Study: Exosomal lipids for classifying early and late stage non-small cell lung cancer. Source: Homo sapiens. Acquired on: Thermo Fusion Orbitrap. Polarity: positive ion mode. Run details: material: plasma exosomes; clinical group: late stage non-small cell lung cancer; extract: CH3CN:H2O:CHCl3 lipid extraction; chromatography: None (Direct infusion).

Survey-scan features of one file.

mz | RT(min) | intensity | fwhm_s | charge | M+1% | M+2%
732.610 | 6.89 | 4.9e4 | 205 | - | - | -
695.574 | 6.98 | 2.5e5 | 199 | - | - | -
647.574 | 6.98 | 1.1e5 | 205 | - | - | -
469.329 | 6.98 | 5.6e4 | 205 | - | - | -
1008.908 | 6.98 | 5.0e4 | 183 | - | - | -
769.594 | 6.98 | 3.6e4 | 54 | - | - | -
671.574 | 7.07 | 7.2e5 | 215 | - | - | -
903.741 | 7.07 | 6.0e4 | 172 | - | - | -
808.585 | 7.16 | 3.0e5 | 38 | - | - | -
852.797 | 7.16 | 3.7e4 | 102 | - | - | -
673.589 | 7.25 | 1.9e5 | 199 | - | - | -
682.640 | 7.25 | 4.9e4 | 59 | - | - | -
227.128 | 7.34 | 4.9e4 | 162 | - | - | -
216.923 | 7.34 | 4.7e4 | 102 | - | - | -
294.240 | 7.34 | 3.6e4 | 48 | - | - | -
352.897 | 7.43 | 5.5e4 | 43 | - | - | -
605.585 | 7.52 | 4.0e4 | 38 | - | - | -
1335.023 | 7.52 | 3.5e4 | 54 | - | - | -
850.786 | 7.61 | 2.0e5 | 38 | - | - | -
550.217 | 7.61 | 5.3e4 | 264 | - | - | -
692.480 | 7.61 | 5.2e4 | 205 | - | - | -
644.625 | 7.61 | 5.2e4 | 232 | - | - | -
200.201 | 7.61 | 4.4e4 | 178 | - | - | -
806.508 | 7.61 | 4.2e4 | 156 | - | - | -
413.266 | 7.61 | 4.0e4 | 156 | - | - | -
372.347 | 7.61 | 3.9e4 | 54 | - | - | -
788.537 | 7.61 | 3.6e4 | 54 | - | - | -
735.573 | 7.70 | 4.9e4 | 388 | - | - | -
496.304 | 7.70 | 4.1e4 | 48 | - | - | -
285.170 | 7.70 | 4.0e4 | 65 | - | - | -
810.601 | 7.79 | 7.6e5 | 75 | - | - | -
874.786 | 7.79 | 6.6e5 | 242 | - | - | -
808.585 | 7.79 | 3.5e5 | 140 | - | - | -
597.449 | 7.79 | 5.4e4 | 162 | - | - | -
195.138 | 7.79 | 5.4e4 | 242 | - | - | -
692.634 | 7.79 | 5.3e4 | 307 | - | - | -
295.190 | 7.79 | 5.0e4 | 205 | - | - | -
185.117 | 7.79 | 4.9e4 | 135 | - | - | -
683.490 | 7.79 | 4.7e4 | 81 | - | - | -
214.180 | 7.79 | 4.5e4 | 162 | - | - | -
